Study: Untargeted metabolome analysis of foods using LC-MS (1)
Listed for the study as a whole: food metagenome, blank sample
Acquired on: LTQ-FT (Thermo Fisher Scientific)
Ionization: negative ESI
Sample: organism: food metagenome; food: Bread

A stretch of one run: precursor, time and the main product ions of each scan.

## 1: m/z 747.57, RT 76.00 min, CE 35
687.60 : 100%

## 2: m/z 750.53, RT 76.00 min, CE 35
691.37 : 100%

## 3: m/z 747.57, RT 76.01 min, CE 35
687.84 : 22%
688.62 : 100%

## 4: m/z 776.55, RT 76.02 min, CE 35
237.55 : 6%
452.29 : 4%
614.52 : 5%
689.18 : 5%
715.92 : 6%
716.52 : 100%
758.32 : 5%

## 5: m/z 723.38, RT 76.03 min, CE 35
397.15 : 9%
677.22 : 100%

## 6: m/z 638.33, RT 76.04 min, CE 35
279.34 : 12%
476.32 : 100%
518.31 : 7%
548.38 : 3%

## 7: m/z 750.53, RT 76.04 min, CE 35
689.05 : 6%
689.85 : 36%
690.50 : 100%

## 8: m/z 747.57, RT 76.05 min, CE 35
687.58 : 100%

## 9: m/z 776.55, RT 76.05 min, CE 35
452.29 : 3%
614.11 : 2%
688.15 : 2%
716.45 : 100%
730.34 : 5%

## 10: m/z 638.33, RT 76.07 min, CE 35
279.29 : 13%
476.34 : 100%
518.30 : 5%
548.25 : 4%

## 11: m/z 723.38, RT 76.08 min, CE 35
397.17 : 9%
662.68 : 2%
677.22 : 100%

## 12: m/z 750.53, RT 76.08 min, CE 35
689.75 : 43%
690.50 : 100%

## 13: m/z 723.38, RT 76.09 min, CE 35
397.05 : 6%
677.23 : 100%
678.25 : 4%

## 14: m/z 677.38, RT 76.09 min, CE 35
235.12 : 6%
279.34 : 4%
287.11 : 4%
305.13 : 5%
397.13 : 100%
415.20 : 32%

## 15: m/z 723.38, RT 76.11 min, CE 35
397.16 : 9%
662.51 : 4%
677.21 : 100%

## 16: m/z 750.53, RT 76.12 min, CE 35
689.14 : 10%
689.92 : 61%
690.55 : 100%

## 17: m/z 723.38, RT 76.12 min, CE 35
397.29 : 6%
638.30 : 5%
639.31 : 2%
663.63 : 3%
677.22 : 100%
678.26 : 16%

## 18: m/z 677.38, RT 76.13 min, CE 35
235.20 : 7%
279.21 : 3%
287.15 : 3%
305.06 : 7%
397.27 : 100%
415.21 : 35%

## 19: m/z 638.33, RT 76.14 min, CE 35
279.27 : 7%
280.34 : 9%
281.34 : 2%
476.35 : 32%
477.31 : 100%
478.40 : 36%
519.29 : 4%
549.30 : 4%
550.38 : 2%

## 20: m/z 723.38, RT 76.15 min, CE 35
397.30 : 4%
638.38 : 5%
663.78 : 4%
677.22 : 100%
678.30 : 31%

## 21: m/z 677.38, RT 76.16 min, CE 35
235.10 : 6%
279.41 : 4%
287.16 : 5%
305.18 : 5%
397.20 : 100%
415.28 : 42%

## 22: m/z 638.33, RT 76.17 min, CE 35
279.28 : 6%
280.30 : 9%
281.37 : 2%
476.41 : 37%
477.33 : 100%
478.31 : 36%
519.36 : 4%
549.32 : 4%

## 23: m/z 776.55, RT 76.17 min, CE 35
716.42 : 100%

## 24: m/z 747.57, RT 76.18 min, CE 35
687.84 : 3%
689.55 : 100%

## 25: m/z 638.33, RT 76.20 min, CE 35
279.28 : 7%
280.30 : 10%
281.39 : 3%
476.34 : 36%
477.33 : 100%
478.33 : 47%
519.37 : 4%
520.43 : 2%
549.33 : 4%

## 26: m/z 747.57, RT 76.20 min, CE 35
688.19 : 13%
689.50 : 100%

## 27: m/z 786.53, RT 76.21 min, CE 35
279.25 : 4%
281.25 : 4%
283.30 : 7%
415.21 : 4%
417.30 : 6%
418.49 : 4%
419.32 : 16%
420.35 : 6%
699.46 : 100%
700.43 : 82%

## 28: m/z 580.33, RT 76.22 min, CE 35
295.46 : 6%
520.31 : 100%

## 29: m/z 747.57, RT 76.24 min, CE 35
687.70 : 6%
688.84 : 28%
689.72 : 100%

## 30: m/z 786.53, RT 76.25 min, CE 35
281.37 : 3%
283.47 : 7%
415.31 : 5%
417.25 : 6%
418.34 : 4%
419.36 : 16%
420.27 : 6%
437.37 : 5%
699.42 : 100%
700.42 : 76%

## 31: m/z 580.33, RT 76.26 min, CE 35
295.25 : 6%
520.37 : 100%

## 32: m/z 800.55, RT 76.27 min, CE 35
713.24 : 6%
739.86 : 9%
740.46 : 100%

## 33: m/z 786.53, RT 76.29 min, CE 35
281.28 : 3%
283.32 : 7%
415.23 : 4%
417.39 : 6%
418.35 : 2%
419.29 : 18%
420.33 : 6%
437.23 : 4%
699.47 : 100%
700.45 : 78%

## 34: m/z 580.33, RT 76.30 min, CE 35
295.38 : 7%
520.25 : 100%

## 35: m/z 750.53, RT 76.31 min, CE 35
690.58 : 9%
691.72 : 56%
692.59 : 100%
731.00 : 2%

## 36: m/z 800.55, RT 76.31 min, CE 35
699.36 : 2%
740.52 : 100%

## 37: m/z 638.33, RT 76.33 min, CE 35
279.27 : 11%
280.28 : 6%
476.33 : 100%
477.31 : 48%
518.33 : 3%
548.27 : 4%
549.33 : 2%

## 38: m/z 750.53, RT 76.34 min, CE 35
690.46 : 86%
691.48 : 100%

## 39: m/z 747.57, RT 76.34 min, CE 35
687.66 : 25%
688.62 : 100%

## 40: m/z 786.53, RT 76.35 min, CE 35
279.23 : 2%
281.25 : 3%
283.37 : 6%
415.33 : 3%
417.29 : 5%
419.28 : 13%
437.35 : 5%
456.35 : 2%
699.44 : 100%

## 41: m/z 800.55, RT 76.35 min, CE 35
713.21 : 4%
740.47 : 100%

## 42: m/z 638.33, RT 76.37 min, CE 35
279.38 : 11%
280.38 : 2%
476.36 : 100%
477.33 : 17%
518.36 : 4%
548.33 : 4%

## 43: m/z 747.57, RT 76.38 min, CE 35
687.61 : 100%

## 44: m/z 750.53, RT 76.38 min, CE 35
690.61 : 31%
691.50 : 100%

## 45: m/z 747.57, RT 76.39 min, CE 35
687.67 : 12%
688.68 : 100%

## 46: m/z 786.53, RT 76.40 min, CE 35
279.36 : 4%
281.31 : 2%
283.29 : 7%
415.28 : 3%
417.23 : 5%
419.25 : 11%
437.24 : 4%
699.41 : 100%

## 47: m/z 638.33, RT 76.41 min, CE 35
279.26 : 12%
476.31 : 100%
518.40 : 5%
548.33 : 4%

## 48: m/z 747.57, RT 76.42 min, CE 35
687.56 : 100%

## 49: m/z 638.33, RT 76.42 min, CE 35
279.29 : 10%
280.38 : 3%
476.35 : 100%
477.30 : 26%
518.32 : 5%
548.33 : 4%

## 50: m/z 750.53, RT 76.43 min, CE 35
690.49 : 60%
691.52 : 100%

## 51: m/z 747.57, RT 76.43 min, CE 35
687.61 : 20%
688.62 : 100%

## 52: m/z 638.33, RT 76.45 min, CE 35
279.26 : 11%
476.38 : 100%
518.44 : 5%
548.34 : 3%

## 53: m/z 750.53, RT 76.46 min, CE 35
689.73 : 46%
690.54 : 100%

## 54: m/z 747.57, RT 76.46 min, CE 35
687.57 : 100%

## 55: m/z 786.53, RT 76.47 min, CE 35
279.33 : 3%
281.33 : 2%
283.32 : 7%
415.25 : 3%
417.21 : 7%
419.29 : 13%
437.29 : 3%
699.44 : 100%

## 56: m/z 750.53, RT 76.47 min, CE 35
690.51 : 7%
691.64 : 29%
692.55 : 100%

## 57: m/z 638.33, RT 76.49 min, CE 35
279.26 : 12%
476.32 : 100%
518.39 : 6%
548.33 : 4%

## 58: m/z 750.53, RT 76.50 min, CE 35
689.76 : 52%
690.50 : 100%

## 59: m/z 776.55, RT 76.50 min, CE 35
688.49 : 4%
716.43 : 100%

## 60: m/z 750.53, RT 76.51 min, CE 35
690.44 : 5%
691.56 : 38%
692.52 : 100%

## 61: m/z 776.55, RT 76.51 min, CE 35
687.80 : 8%
716.48 : 22%
717.54 : 100%

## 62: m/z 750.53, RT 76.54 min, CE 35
688.89 : 3%
689.80 : 45%
690.52 : 100%

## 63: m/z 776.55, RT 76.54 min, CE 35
716.46 : 100%

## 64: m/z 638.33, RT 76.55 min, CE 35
279.20 : 6%
280.26 : 9%
476.35 : 34%
477.32 : 100%
478.41 : 48%
519.40 : 5%
520.30 : 4%
549.35 : 4%
550.41 : 3%
622.38 : 3%

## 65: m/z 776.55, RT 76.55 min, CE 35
687.61 : 15%
716.63 : 27%
717.50 : 100%

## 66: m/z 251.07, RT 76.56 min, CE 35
179.00 : 3%
205.05 : 2%
207.15 : 10%
208.05 : 7%
209.17 : 6%
214.84 : 27%
222.07 : 8%
223.21 : 12%
233.10 : 6%
251.16 : 100%

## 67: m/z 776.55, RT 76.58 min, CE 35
716.44 : 100%

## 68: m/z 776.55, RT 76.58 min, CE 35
281.34 : 2%
687.72 : 6%
716.45 : 32%
717.46 : 100%

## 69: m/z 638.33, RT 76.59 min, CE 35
279.31 : 8%
280.36 : 10%
281.40 : 3%
476.47 : 42%
477.39 : 100%
478.35 : 49%
519.33 : 8%
520.36 : 5%
549.07 : 4%
622.26 : 3%

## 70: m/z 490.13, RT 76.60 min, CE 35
454.21 : 100%

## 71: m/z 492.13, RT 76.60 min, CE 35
454.20 : 54%
455.35 : 35%
456.21 : 100%

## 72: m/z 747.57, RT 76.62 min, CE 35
687.82 : 2%
689.04 : 24%
689.64 : 100%

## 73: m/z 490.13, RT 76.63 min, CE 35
452.19 : 3%
454.27 : 100%

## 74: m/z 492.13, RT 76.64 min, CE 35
454.24 : 42%
455.41 : 16%
456.20 : 100%

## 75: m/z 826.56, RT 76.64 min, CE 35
766.47 : 100%

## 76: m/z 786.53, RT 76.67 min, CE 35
279.34 : 3%
283.37 : 6%
415.24 : 4%
417.29 : 4%
418.53 : 3%
419.32 : 15%
420.42 : 4%
437.32 : 3%
699.46 : 100%
700.46 : 48%

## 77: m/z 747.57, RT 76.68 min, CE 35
687.72 : 3%
688.88 : 5%
689.59 : 100%

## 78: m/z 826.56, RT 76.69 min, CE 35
766.43 : 100%

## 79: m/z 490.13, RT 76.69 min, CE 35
452.25 : 2%
454.18 : 100%

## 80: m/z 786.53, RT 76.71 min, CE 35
279.29 : 2%
281.36 : 3%
283.30 : 7%
415.32 : 5%
417.39 : 6%
419.23 : 16%
420.41 : 4%
437.37 : 4%
699.47 : 100%
700.52 : 59%

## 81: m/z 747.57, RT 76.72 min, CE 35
687.76 : 2%
688.74 : 15%
689.66 : 100%

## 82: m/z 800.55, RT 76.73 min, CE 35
470.34 : 2%
713.59 : 2%
740.42 : 100%

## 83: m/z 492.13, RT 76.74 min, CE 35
454.22 : 48%
455.43 : 22%
456.21 : 100%

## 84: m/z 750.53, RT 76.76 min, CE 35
690.45 : 100%
691.55 : 67%

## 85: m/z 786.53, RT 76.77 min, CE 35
281.35 : 3%
283.34 : 7%
415.31 : 4%
417.30 : 5%
418.39 : 2%
419.31 : 17%
420.32 : 4%
437.35 : 3%
699.44 : 100%
700.43 : 74%

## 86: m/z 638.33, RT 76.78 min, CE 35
279.25 : 15%
280.35 : 10%
476.31 : 100%
477.40 : 70%
518.33 : 36%
519.41 : 26%
548.30 : 5%
549.33 : 4%
620.35 : 9%
621.33 : 12%

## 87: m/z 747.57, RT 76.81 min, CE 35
687.60 : 100%

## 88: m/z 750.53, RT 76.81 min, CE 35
690.45 : 44%
691.46 : 100%

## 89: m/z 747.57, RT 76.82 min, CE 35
687.67 : 21%
688.61 : 100%

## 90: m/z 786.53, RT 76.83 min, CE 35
279.31 : 3%
281.36 : 3%
283.28 : 7%
415.23 : 4%
417.38 : 6%
419.26 : 14%
437.36 : 4%
699.48 : 100%

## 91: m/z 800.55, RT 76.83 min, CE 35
713.54 : 3%
740.43 : 100%

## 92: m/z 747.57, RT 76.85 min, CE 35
687.56 : 100%

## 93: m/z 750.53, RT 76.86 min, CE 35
690.52 : 87%
691.48 : 100%

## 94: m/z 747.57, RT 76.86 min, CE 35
687.59 : 40%
688.57 : 100%

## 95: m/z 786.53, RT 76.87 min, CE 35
279.35 : 2%
281.34 : 3%
283.38 : 7%
415.30 : 4%
417.36 : 5%
419.38 : 13%
437.43 : 4%
699.42 : 100%

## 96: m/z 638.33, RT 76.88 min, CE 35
279.29 : 17%
433.41 : 2%
476.32 : 100%
518.32 : 77%
548.37 : 6%
590.46 : 5%
620.40 : 22%

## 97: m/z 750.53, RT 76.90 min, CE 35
689.71 : 47%
690.51 : 100%

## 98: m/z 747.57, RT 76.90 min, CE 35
687.59 : 100%

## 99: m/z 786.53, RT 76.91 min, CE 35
279.20 : 3%
281.30 : 3%
283.44 : 5%
415.32 : 3%
417.34 : 5%
419.38 : 13%
437.33 : 5%
699.48 : 100%

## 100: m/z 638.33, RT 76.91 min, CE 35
279.24 : 15%
476.32 : 100%
518.34 : 86%
548.30 : 5%
590.43 : 4%
620.44 : 22%

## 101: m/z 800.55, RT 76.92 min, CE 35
713.57 : 4%
740.46 : 100%
782.53 : 2%

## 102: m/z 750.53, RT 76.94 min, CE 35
689.84 : 68%
690.54 : 100%

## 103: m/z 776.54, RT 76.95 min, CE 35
688.46 : 3%
715.97 : 17%
716.60 : 100%

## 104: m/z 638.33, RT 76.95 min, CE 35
279.32 : 19%
433.16 : 3%
476.33 : 99%
518.41 : 100%
548.38 : 5%
590.32 : 3%
620.36 : 28%

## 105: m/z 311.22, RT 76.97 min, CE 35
155.11 : 3%
171.05 : 66%
183.01 : 12%
185.18 : 7%
201.15 : 47%
249.38 : 2%
275.24 : 39%
293.22 : 100%

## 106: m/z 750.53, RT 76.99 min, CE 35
688.89 : 4%
689.81 : 51%
690.51 : 100%

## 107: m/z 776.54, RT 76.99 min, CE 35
716.43 : 100%

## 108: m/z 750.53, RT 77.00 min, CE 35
305.33 : 2%
690.31 : 3%
691.47 : 15%
692.47 : 100%
702.48 : 3%

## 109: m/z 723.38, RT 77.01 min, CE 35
397.22 : 11%
661.84 : 2%
662.58 : 21%
663.42 : 3%
677.17 : 100%

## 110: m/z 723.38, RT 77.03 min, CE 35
397.27 : 11%
415.29 : 2%
662.50 : 11%
677.23 : 100%

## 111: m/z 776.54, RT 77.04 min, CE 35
688.59 : 2%
716.44 : 100%

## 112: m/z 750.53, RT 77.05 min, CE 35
690.40 : 4%
691.73 : 16%
692.47 : 100%

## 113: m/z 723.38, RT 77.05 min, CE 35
397.25 : 5%
663.59 : 3%
677.22 : 100%
678.24 : 15%

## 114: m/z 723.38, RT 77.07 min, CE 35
397.17 : 8%
415.29 : 2%
662.62 : 4%
677.25 : 100%

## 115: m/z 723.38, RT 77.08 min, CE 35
397.23 : 3%
677.23 : 100%
678.20 : 10%

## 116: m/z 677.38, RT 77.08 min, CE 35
235.12 : 5%
279.34 : 4%
287.06 : 5%
305.10 : 5%
397.16 : 100%
415.18 : 33%

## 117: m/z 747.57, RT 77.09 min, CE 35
255.38 : 3%
662.59 : 2%
689.01 : 16%
689.65 : 100%

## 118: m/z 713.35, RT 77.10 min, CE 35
235.15 : 3%
279.21 : 4%
305.13 : 3%
397.18 : 100%
415.23 : 39%
677.22 : 47%
